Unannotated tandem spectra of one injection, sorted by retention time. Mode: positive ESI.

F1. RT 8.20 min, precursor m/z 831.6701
813.6934 100
651.6407 24
633.6286 20
650.6353 12
632.6255 9
631.6216 9
649.6344 9
184.0729 8
265.2720 7
264.2677 6
811.6844 4
621.6267 4
812.6902 4
669.6530 4
266.2755 3
635.6439 2

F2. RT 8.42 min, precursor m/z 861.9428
354.4086 100
826.7037 32
861.9448 31
676.6342 28
844.7189 23
646.6421 9
664.6543 8
662.6229 6
184.0749 4
508.5453 4
803.6346 2
663.6403 2

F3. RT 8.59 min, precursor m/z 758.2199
758.2228 100
281.0513 13
503.1122 12
429.0880 8
341.0181 6
184.0731 6
355.0723 4
415.0379 4
367.3205 4
617.5953 3
339.2875 3
221.0829 2
147.0650 2
420.3213 2
369.3421 2
207.0347 2
267.0011 1
392.2903 1
395.3446 1
596.5913 1
390.2741 1
326.9651 1
756.1588 1
295.1047 1
490.3148 1
445.1061 1
475.0090 1
283.2751 1

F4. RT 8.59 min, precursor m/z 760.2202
184.0728 100
369.3354 92
760.2228 79
392.2925 42
619.6004 29
397.3658 9
313.2726 5
281.0516 5
492.3483 5
505.1094 4
283.0491 4
364.2619 4

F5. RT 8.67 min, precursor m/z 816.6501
675.6290 100
184.0730 37
654.6628 8
636.6581 5
185.0763 5
798.6965 3
653.6636 2

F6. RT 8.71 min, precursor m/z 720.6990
605.5491 100
720.6945 88
601.5170 47
421.3323 37
423.3495 33
579.5324 29
662.6879 20
703.5873 19
662.6610 11
342.3067 9
184.0739 7
702.6786 7
685.6019 7
59.0641 6
418.3387 6
703.4949 5
685.6221 5
339.2912 4
703.4500 4
341.3130 3
703.6239 3
703.5355 3
419.3514 2
685.5460 2

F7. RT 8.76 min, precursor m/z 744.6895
354.4088 100
744.6797 19
603.5369 17
339.2903 5
629.5585 4
727.6351 3
308.2936 3
445.3708 2

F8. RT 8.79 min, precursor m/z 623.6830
536.5773 100
623.6835 38
88.1127 12

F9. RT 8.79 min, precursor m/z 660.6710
660.6649 100
264.2682 21
642.6556 6
282.2751 4
252.2723 2
630.6591 1
292.2929 1
642.6165 1
396.4185 1
292.3041 1
390.3292 1
315.2733 1
658.5676 1
642.5675 1
658.5341 1
125.1080 1
389.3033 1

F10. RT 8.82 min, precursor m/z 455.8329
321.2111 100
455.8336 41
407.3210 17
354.4167 3

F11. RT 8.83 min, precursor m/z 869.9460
764.7015 100
184.0726 37
810.6091 26
866.6977 12
844.7048 9
852.7321 7
685.6125 7
866.6458 6
844.6599 6
686.6096 6
683.5936 5
867.7310 5
843.7404 5
690.6747 5
867.6646 4
826.5670 4
865.7249 3
664.6320 3
686.6642 3
689.6373 3
825.5529 3
807.6122 3
686.6299 3
810.6886 3
684.6135 3
852.6900 2
844.7564 2
835.6241 2

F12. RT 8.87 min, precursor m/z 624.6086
537.5804 100
339.2887 86
536.5775 18
624.6028 16
88.1131 12
268.2999 10
607.5711 4
606.6277 2
367.3260 2
89.1153 2

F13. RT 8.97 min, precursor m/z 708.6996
708.6917 100
603.5359 40
407.3150 28
409.3334 26
411.3470 22
59.0629 7
650.6364 4
575.5045 3
435.3569 3
607.3920 3
650.6673 3
663.4594 3
263.2379 2
691.5840 2
632.6169 1
690.6766 1
632.6495 1
620.6451 1
435.3306 1
621.6267 1
690.6436 1
521.4576 1
184.0719 1
676.6948 1
575.5248 1
452.5058 1
691.7440 1

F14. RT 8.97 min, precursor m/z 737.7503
720.5173 100
737.7460 29
650.6443 12
702.5845 5
88.1129 5
702.5527 4
632.6269 3
702.6073 3
684.5634 2
579.5297 2
593.3798 2
594.3693 2

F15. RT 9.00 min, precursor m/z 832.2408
832.2426 100
691.6492 61
690.6436 34
355.0715 25
281.0514 6
689.6398 4
221.0827 4
341.0169 4
184.0714 3
503.1001 3
429.0964 3
415.0342 3
647.5930 3
577.1321 2
429.0783 2
266.9965 1

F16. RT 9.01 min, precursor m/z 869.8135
869.8138 100
764.7017 83
810.6052 19
866.6672 14
184.0717 14
686.6198 10
684.5950 7
844.6984 6
811.6152 4
728.6653 3
807.5867 3
708.6311 3
844.6485 3
689.6733 3
207.9971 3
685.6090 3
826.6185 3
865.7170 2
867.7191 2
687.6922 2
685.6336 2
809.6201 2
683.5875 2
146.9814 2

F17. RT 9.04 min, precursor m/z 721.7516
397.2764 100
606.5569 88
686.6253 67
721.7595 63
634.6520 35
704.6385 22
59.0627 19
88.1113 16
663.6754 12
424.3797 12
423.3840 11
580.5503 11
422.3785 11
337.2664 9
719.2694 8
580.5292 7
620.6283 7
424.4076 7
184.0740 7
704.5084 6
703.6990 6
703.7451 6
686.6804 5

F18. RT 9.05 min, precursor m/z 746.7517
605.5533 100
184.0722 85
746.7437 61
339.2885 18
688.6982 13
354.4091 12
729.6588 11
355.4126 10
631.5718 9
88.1118 8
310.3105 8
447.3719 7
575.5004 6
711.6364 6
449.3878 6
700.7155 6
356.4112 6
354.4258 5
711.6727 4
467.5106 4
631.5412 4
447.3982 4
355.4278 4
125.0018 4
603.5304 3
468.5184 3
550.6102 3
659.6654 3

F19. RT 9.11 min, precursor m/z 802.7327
412.4512 100
661.6141 21
687.6307 14
184.0733 10
640.6208 9
622.6108 6
784.6621 5
300.3268 2

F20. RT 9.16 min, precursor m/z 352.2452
74.0984 100
282.1611 4
88.1164 3
324.2448 3
99.0821 2

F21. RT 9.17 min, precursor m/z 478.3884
88.1129 100
478.3897 81

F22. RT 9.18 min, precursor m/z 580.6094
301.1408 100
302.1455 87
548.5776 36
534.5909 11
563.5692 8
538.5633 6
282.3142 5
517.4599 3
545.5675 3
562.5876 3
562.5634 3
522.5839 2
59.0630 2

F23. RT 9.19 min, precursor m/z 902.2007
717.6741 100
844.6845 83
184.0729 63
894.6844 29
895.6970 25
894.7221 13
354.4160 10
603.5549 8
564.6147 8
843.8545 7
726.6491 7
704.6528 7
340.2850 6
849.6271 6
835.6234 6
564.5900 5
339.2859 4
603.4647 3
186.0788 3
185.0790 3

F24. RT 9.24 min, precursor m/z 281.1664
151.0279 100
150.0262 82
149.0226 57
281.1664 25
207.0893 20
206.0911 8
205.0852 4
122.0316 4
121.0280 3
123.0324 3

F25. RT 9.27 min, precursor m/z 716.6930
716.6904 100
59.0625 14
699.5795 3
699.6153 2
601.5040 1
438.4793 1
601.5229 1
714.4252 1
326.3799 1

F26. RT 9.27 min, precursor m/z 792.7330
792.7343 100
607.5604 11
651.5292 4
691.6418 3
734.5867 2
605.5488 2
775.5997 2
606.5573 2
734.5577 1
732.5328 1
732.5737 1
756.6031 1
264.2651 1
466.5331 1
696.5687 1
612.6124 1
733.5236 1
337.2429 1
719.5318 1
549.4886 1
605.5884 1
774.7670 1
696.6024 1

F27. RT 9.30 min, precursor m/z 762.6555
762.6527 100
465.3932 17
463.3787 11
680.6243 11
491.4091 10
184.0719 9
601.5253 9
573.4892 8
575.5018 7
489.3908 5
547.4732 5
745.6298 3
519.4446 2
577.5281 2
517.4227 2
467.4117 1
545.4633 1
185.0733 1
702.5837 1
493.4156 1
727.6163 1
760.2189 1
549.4930 1
186.0788 1
545.4422 1
760.1417 1
517.4462 1
744.6118 1

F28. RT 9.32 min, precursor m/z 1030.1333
466.5329 100
1030.1193 24
900.7410 10
965.5986 6
481.5046 6
1012.8350 5
935.5858 5
637.6616 4
480.5265 4
480.5152 4
942.8160 4
482.5201 3
184.0734 3
680.6312 3
508.5409 3
1012.8226 3
1012.9230 3
994.8651 2
438.4973 2
922.7476 2
901.7906 2
900.7059 2
683.2758 2

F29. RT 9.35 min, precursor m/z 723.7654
688.6351 100
663.4609 25
723.7625 22
424.3911 15
426.4069 15
423.3851 13
425.4028 12
339.2928 12
340.2918 10
607.3931 9
337.2783 8
338.2791 8
706.4882 6
88.1127 4
706.6423 4
664.4470 3
608.5626 3
636.6805 3
551.3447 3
636.6539 2
665.6439 2
551.3069 2

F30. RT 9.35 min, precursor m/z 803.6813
413.2687 100
803.6853 54
688.6309 8
412.4494 7
413.4592 5
662.6255 5
184.0723 4
785.6781 3
356.3907 3
623.6340 3
641.6390 3
716.7106 3

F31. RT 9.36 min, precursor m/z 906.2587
906.2574 100
429.0895 15
355.0721 9
341.0280 4
281.0528 3
900.7491 3
221.0843 3
900.7818 2
900.7111 1
503.1120 1
628.6387 1
489.0500 1
651.1714 1
717.6639 1
295.0999 1
147.0653 1
651.1356 1
266.9986 1
846.5292 1
846.7099 1
846.5662 1
207.0284 1
711.1254 1
889.2470 1
629.5674 1

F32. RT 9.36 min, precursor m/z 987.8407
900.7462 100
987.8318 15
709.6603 12
184.0735 4
886.7349 3

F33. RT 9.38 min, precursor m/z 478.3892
88.1129 100
478.3886 91

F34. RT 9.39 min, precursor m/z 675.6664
640.6304 100
360.3525 15
675.6670 13
658.6423 3

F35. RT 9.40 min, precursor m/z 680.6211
680.6235 100
663.4534 33
607.3937 11
551.3259 8
495.2672 7
662.6826 3
579.6313 2
593.6429 2
439.2047 1
622.6564 1

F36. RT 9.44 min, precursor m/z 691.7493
413.2661 100
301.1406 26
604.6403 17
674.5572 11
590.6225 8
576.5128 5
656.6453 3
414.2659 2
656.6317 2

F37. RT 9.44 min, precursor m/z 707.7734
620.6718 100
707.7690 79
428.4733 9
429.4821 7
592.5382 6
649.6547 6
606.6655 6
427.4685 6
649.6804 5
672.6561 5
606.6432 5
88.1106 4
184.0735 4
426.4688 3
284.2898 2

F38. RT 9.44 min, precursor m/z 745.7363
745.7259 100
604.5458 41
355.4126 11
354.4115 11
467.5416 8
658.6873 7
687.6860 6
184.0735 5
630.5503 4
728.6782 3
59.0619 3
604.5104 3
339.2848 2
710.4957 2
710.6762 2
685.6871 2
466.5488 2
728.5530 2
687.7220 2
467.5244 2
605.5297 2
466.5333 1
389.2895 1
728.7376 1
727.7282 1
709.7246 1
643.6444 1

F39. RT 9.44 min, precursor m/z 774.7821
774.7898 100
339.2897 47
338.3423 39
184.0722 33
383.4450 26
659.5958 22
687.6809 21
633.5787 14
612.5812 10
382.4345 10
384.4516 10
88.1102 9
716.7128 8
477.4247 8
367.3201 7
757.5856 7
282.2762 7
480.5521 7
756.6123 6
716.7433 6
756.6525 6
756.7281 5
594.5739 5
506.2858 5
757.7159 5
369.3378 5
757.6855 4
395.3574 4

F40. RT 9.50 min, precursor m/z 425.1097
301.3267 100
300.3284 52
407.2813 36
300.3170 28
347.2467 27
323.2373 26
338.3825 13
282.3124 12

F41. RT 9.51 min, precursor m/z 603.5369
603.5367 100
480.5490 29
265.2619 1
197.0761 1
109.1036 1
135.1216 1
81.0700 1

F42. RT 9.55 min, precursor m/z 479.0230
88.1130 100
89.1163 17

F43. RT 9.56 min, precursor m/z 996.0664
977.8585 100
480.5502 17
996.0714 14
264.2673 6
577.5768 5
549.5425 3
576.5710 3
265.2706 3
559.5622 2

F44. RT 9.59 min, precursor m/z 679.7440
592.6409 100
679.7464 18
88.1129 12

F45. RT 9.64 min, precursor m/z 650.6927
592.6412 100
650.6926 87
59.0624 14

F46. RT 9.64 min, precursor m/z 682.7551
595.6489 100
682.7516 74
665.4639 70
594.6419 41
647.6326 32
665.6400 21
609.4030 15
88.1127 10
395.3497 6
647.6636 6
89.1167 5
552.3168 5
553.3428 5
593.6373 5
497.2744 4
313.2747 4
592.6501 4
397.3776 4
339.2915 4
496.2757 3
608.3916 3
367.3206 2

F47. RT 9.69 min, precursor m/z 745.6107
745.6152 100
604.5345 16
355.4082 6
354.4092 6
630.5517 6
184.0720 3
658.6882 2
727.6537 2
727.5970 1
727.7206 1
713.6747 1
687.6877 1
506.5699 1
517.4193 1
507.5737 1
728.5892 1
710.5334 1
605.5421 1
603.5154 1
593.6702 1
572.5769 1
565.5433 1
727.7702 1
467.5577 1
466.5311 1
390.3593 1

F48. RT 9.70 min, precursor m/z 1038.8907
1020.8846 100
1038.8818 74
620.5988 15
602.5892 14
577.5177 7
638.6082 5
264.2669 4
313.2742 3
339.2891 3
640.6278 3
574.5590 3
612.5927 3
592.5657 2

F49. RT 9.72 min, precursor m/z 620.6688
620.6627 100
264.2672 17
602.5892 14
590.5880 4
252.2696 3
282.2810 3
354.3728 2
602.6564 2
296.2989 2
352.3567 1
380.3875 1
298.3137 1
576.6013 1
525.2167 1
284.2890 1
149.0195 1
356.3573 1
574.6102 1
324.3232 1
618.6760 1
590.6287 1

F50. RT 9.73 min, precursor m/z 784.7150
506.5661 100
784.7177 9
184.0734 5
766.6833 5
766.6560 3
725.5099 3
604.6098 2
539.4322 2
601.5264 2

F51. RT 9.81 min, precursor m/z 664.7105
664.7065 100
606.6534 51
608.3959 16
552.3325 12
496.2692 12
647.6649 8
629.6552 6
284.2937 6
646.6104 5
495.2646 4
340.3569 3
549.4991 3
59.0620 3
440.2138 2
628.6061 2
577.6261 2
629.5419 2
494.5668 2
551.3252 2
262.2530 1
646.6439 1
439.1986 1
551.3426 1
264.2728 1
607.3802 1
440.1934 1
338.3463 1
327.0771 1

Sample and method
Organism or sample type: Mus musculus
Strain: C57BL/6
Time: 24 weeks of age
Treatment: high-fat diet
Material: dorsal root ganglia
Project: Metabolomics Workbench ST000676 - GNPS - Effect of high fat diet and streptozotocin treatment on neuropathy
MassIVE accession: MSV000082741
